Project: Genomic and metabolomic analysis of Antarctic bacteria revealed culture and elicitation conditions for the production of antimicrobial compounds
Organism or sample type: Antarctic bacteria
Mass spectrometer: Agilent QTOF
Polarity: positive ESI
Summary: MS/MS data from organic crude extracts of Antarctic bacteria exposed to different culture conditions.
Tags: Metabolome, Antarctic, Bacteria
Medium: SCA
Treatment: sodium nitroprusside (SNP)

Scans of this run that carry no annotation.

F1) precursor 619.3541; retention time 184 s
Product m/z height
215.0887    10.1
235.1249    7.5
313.2751    5.3
321.1454    4.6
361.1338    14.6
529.3746    16.3
573.3551    3.2
616.7693    2.3
619.3582    100.0

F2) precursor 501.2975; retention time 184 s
Product m/z height
154.0788    100.0
362.2974    58.3
485.3852    46.0

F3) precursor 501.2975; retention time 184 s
Product m/z height
123.0414    3.5
335.1501    2.4
470.3216    1.1
498.1443    1.1
498.3139    2.4
501.3006    100.0

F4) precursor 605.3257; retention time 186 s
Product m/z height
73.0634     1.6
221.0579    1.9
229.0929    1.2
249.1071    1.0
266.1651    2.9
501.3817    5.0
561.3300    0.8
602.2148    1.0
602.6475    1.3
602.9193    0.6
605.3330    100.0

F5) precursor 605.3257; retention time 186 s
Product m/z height
137.0555    3.3
201.1241    3.1
221.1094    2.0
231.1700    3.4
233.1993    1.9
259.1659    2.6
263.1754    3.7
278.1382    2.9
313.2684    2.2
398.3362    1.6
400.2775    2.9
451.3277    3.9
469.3713    2.3
528.2834    1.9
551.3924    4.1
564.2670    4.4
587.5684    2.0
605.3320    100.0

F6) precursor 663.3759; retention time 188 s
Product m/z height
663.3667    100.0
663.4604    2.7
663.5031    3.3
663.5768    0.9
663.6555    0.9

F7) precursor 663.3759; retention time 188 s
Product m/z height
85.1011     0.6
212.0509    0.6
262.1738    0.8
318.2384    0.9
365.3051    0.6
435.2318    1.5
436.2352    0.9
463.3542    0.6
464.8949    1.2
520.2423    0.9
551.3235    0.8
607.3783    0.7
608.3826    0.5
647.4343    0.5
663.3671    100.0

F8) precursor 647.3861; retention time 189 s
Product m/z height
591.3690    1.4
647.3947    100.0

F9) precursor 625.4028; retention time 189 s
Product m/z height
81.0318     7.9
97.0254     12.1
103.0513    4.3
105.0677    100.0
107.0747    6.0
119.0496    4.7
215.1025    5.1
265.1000    3.5
355.2115    3.9
369.2199    6.5
487.3381    3.3
625.4066    45.8

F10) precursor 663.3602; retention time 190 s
Product m/z height
211.1379    4.4
311.1183    2.4
623.4946    0.7
636.4742    1.2
663.3625    100.0

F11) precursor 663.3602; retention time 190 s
Product m/z height
407.1346    1.7
449.3240    3.3
551.3224    3.0
561.3703    1.6
607.4189    1.7
609.3208    2.2
629.5002    3.3
646.4799    2.9
663.3643    100.0

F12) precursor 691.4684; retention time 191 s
Product m/z height
435.2365    100.0
436.2383    26.6
437.2387    4.2
